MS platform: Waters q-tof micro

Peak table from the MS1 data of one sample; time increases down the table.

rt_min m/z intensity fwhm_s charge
5.76 1188.026 3.5e3 3 -
5.76 685.511 2.4e3 2 -
5.76 849.617 1.3e3 3 -
5.76 972.738 5.9e3 3 1
5.76 622.548 1.8e3 3 -
5.76 783.605 2.1e3 4 1
5.76 853.686 1.9e3 2 -
5.76 789.659 1.4e3 2 -
5.77 799.668 6.2e3 3 -
5.77 874.700 4.3e3 3 1
5.77 656.595 2.9e3 2 1
5.77 634.614 2.8e3 2 -
5.77 994.722 2.6e3 2 1
5.77 822.643 2.1e3 2 -
5.77 669.543 1.5e3 3 -
5.77 890.649 1.5e3 1 -
5.77 780.595 2.0e3 2 -
5.77 854.608 8.2e3 2 1
5.77 848.649 6.8e3 1 1
5.77 788.643 4.6e3 3 -
5.77 900.717 2.5e3 2 1
5.78 756.591 8.0e3 8 1
5.78 762.632 6.7e3 3 1
5.78 906.621 6.5e3 2 1
5.78 932.630 3.0e3 2 1
5.78 720.550 2.4e3 2 -
5.78 824.648 8.0e3 2 1
5.78 853.663 5.2e3 1 -
5.78 881.622 2.5e3 3 1
5.78 754.572 2.5e3 3 1
5.78 326.380 1.3e3 6 -
5.78 850.664 5.9e3 3 -
5.78 664.587 1.8e3 6 -
5.78 734.616 1.6e3 3 -
5.78 905.652 1.5e3 1 -
5.79 866.660 8.5e3 3 1
5.79 746.578 1.8e3 2 -
5.79 728.559 2.6e3 3 1
5.80 971.643 2.4e3 4 1
5.80 897.645 2.0e3 3 1
5.80 832.657 1.8e3 3 -
5.80 565.556 1.8e3 1 1
5.80 629.558 1.8e3 2 -
5.80 814.544 1.4e3 2 1
5.80 184.074 9.9e3 3 -
5.80 426.319 4.0e3 2 2
5.81 814.144 6.7e3 2 -
5.81 854.663 2.3e3 3 -
5.81 708.587 1.6e3 3 -
5.81 814.364 1.5e3 2 -
5.81 920.635 2.1e3 3 -
5.81 871.736 2.0e3 4 -
5.81 833.158 1.9e3 2 1
5.81 946.718 3.1e3 3 -
5.81 814.604 2.7e3 3 -
5.81 920.649 1.8e3 2 -
5.81 919.628 1.7e3 3 -
5.82 654.568 1.5e3 2 -
5.82 774.636 2.0e3 2 -
5.82 800.644 1.9e3 1 -
5.82 628.551 3.6e3 3 -
5.82 854.592 2.3e3 1 1
5.82 841.715 1.8e3 3 -
5.83 870.688 5.5e3 7 1
5.83 880.613 4.8e3 3 1
5.83 874.685 4.0e3 2 1
5.83 698.256 3.2e3 2 1
5.83 905.661 2.5e3 3 -
5.83 820.651 1.4e3 2 -
5.83 813.603 5.8e3 3 -
5.83 828.588 3.3e3 3 1
5.83 874.671 3.3e3 3 1
5.83 892.672 2.0e3 3 -
5.83 633.502 1.8e3 3 -
5.83 800.654 2.2e3 2 -
5.83 617.508 1.9e3 2 1
5.83 707.584 1.4e3 1 -
5.83 644.532 1.4e3 2 -
5.84 782.605 6.6e3 3 1
5.84 848.667 3.1e3 3 1
5.84 659.501 2.6e3 1 1
5.84 861.682 2.5e3 3 1
5.84 890.662 4.5e3 6 -
5.84 806.614 1.4e3 1 -
5.84 720.560 1.4e3 2 -
5.84 808.615 1.3e3 2 -
5.85 846.665 1.5e3 2 1
5.85 658.557 1.4e3 2 -
5.85 876.636 2.3e3 2 -
5.85 643.523 1.8e3 1 -
5.85 678.649 1.3e3 2 -
5.85 603.590 2.3e3 2 -
5.85 845.668 1.5e3 2 -
5.85 759.604 1.4e3 2 -
5.86 876.656 3.7e3 3 -
5.86 916.674 2.1e3 3 -
5.86 791.557 1.5e3 9 -
5.86 893.614 1.3e3 2 1
5.86 871.697 1.6e3 3 -
5.86 845.726 1.4e3 1 -
